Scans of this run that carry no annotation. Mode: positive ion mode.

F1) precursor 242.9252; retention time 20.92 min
90.9767	6
105.0338	4
106.9508	25
180.0633	100
197.0899	31
209.2604	5

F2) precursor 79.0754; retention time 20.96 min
61.0108	35
62.0187	9
63.9979	100

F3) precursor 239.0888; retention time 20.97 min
63.0274	2
80.0122	2
89.0599	11
90.9767	10
153.8442	2
170.9798	9
217.2651	3
224.8662	2
239.0893	100

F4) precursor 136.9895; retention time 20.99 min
109.1014	99
112.9364	100

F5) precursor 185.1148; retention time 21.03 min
139.0424	8
143.0860	5
157.1016	7
185.1153	100

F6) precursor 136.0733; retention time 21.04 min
78.8744	18
85.9755	17
136.0762	100

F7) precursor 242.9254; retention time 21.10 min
105.0336	7
106.9508	21
180.0633	100
184.9797	4
197.0901	29

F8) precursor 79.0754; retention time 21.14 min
61.0109	33
62.0187	8
63.9979	100

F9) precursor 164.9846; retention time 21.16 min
62.9821	4
86.9930	6
101.0085	18
104.9638	11
105.0033	13
118.9798	6
119.0191	100
122.9745	7
133.0347	38
137.0297	29
151.0454	12

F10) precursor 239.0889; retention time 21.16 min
89.0600	3
90.9768	11
170.9798	11
239.0893	100

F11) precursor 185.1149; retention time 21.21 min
67.0957	4
123.9875	4
157.1013	7
185.1154	100

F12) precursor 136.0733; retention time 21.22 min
52.0751	16
108.0810	24
121.1201	14
136.0758	100

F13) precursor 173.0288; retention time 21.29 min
116.9664	5
130.9821	9
144.9977	10
156.9976	4
159.0134	100
173.0292	26

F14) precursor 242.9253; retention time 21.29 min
62.9819	5
69.0702	4
71.0961	6
76.9397	5
90.9768	5
105.0337	8
106.9508	31
109.8888	5
134.1544	5
155.0742	5
180.0633	100
184.8889	6
197.0900	30

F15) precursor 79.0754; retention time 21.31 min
61.0109	34
62.0187	8
63.9979	100

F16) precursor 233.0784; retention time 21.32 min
62.9820	22
73.0407	19
96.9222	51
145.0612	18
186.9303	27
200.9457	21
205.0650	33
233.0774	100

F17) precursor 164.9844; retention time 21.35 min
86.9929	7
101.0086	14
104.9635	10
105.0035	16
119.0191	100
122.9739	4
133.0347	34
137.0297	31
151.0455	9

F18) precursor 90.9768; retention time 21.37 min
65.0388	100
73.0841	19
85.9339	17

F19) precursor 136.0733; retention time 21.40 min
136.0218	100
136.0620	35
136.0759	9
136.1124	20

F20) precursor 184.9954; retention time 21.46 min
54.9321	42
58.8974	39
69.8987	42
121.9969	42
129.0183	100
139.0427	94
157.1016	73
158.8624	46
181.0155	45

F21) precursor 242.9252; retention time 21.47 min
105.0336	5
106.9507	15
180.0633	100
197.0899	23

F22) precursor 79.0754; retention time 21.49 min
61.0109	34
62.0187	8
63.9979	100

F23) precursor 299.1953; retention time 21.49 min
95.0859	2
164.9300	1
167.9978	1
180.8258	1
181.0143	1
208.1244	3
208.1340	1
255.1335	2
299.1962	100

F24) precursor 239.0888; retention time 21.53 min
51.8992	2
86.0337	2
89.0597	4
90.9770	6
158.9915	2
170.9795	10
207.8059	7
239.0893	100

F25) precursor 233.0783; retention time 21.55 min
62.9820	40
96.9220	45
186.9304	59
200.9457	36
233.0787	100

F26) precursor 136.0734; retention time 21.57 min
54.9397	13
82.0091	14
108.0810	17
136.0759	100

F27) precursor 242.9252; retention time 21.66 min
105.0340	5
106.9508	32
180.0633	100
190.0850	4
197.0897	21

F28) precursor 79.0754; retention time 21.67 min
61.0109	35
62.0187	8
63.9979	100

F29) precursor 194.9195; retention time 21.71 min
61.9379	3
70.0246	3
105.0244	4
112.0815	3
138.0662	5
163.0390	11
163.0606	5
164.9093	9
181.0715	19
190.8824	3
194.9199	100

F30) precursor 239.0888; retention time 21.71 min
54.0749	3
63.9635	2
89.0599	3
90.9769	10
170.9799	14
208.0375	9
227.0223	3
239.0892	100

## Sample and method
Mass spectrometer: Q Exactive HF
Material: river surface water
Method: LC-HRMS Q Exactive HF, positive mode
Setting: river, Luxembourg monitoring
Extract: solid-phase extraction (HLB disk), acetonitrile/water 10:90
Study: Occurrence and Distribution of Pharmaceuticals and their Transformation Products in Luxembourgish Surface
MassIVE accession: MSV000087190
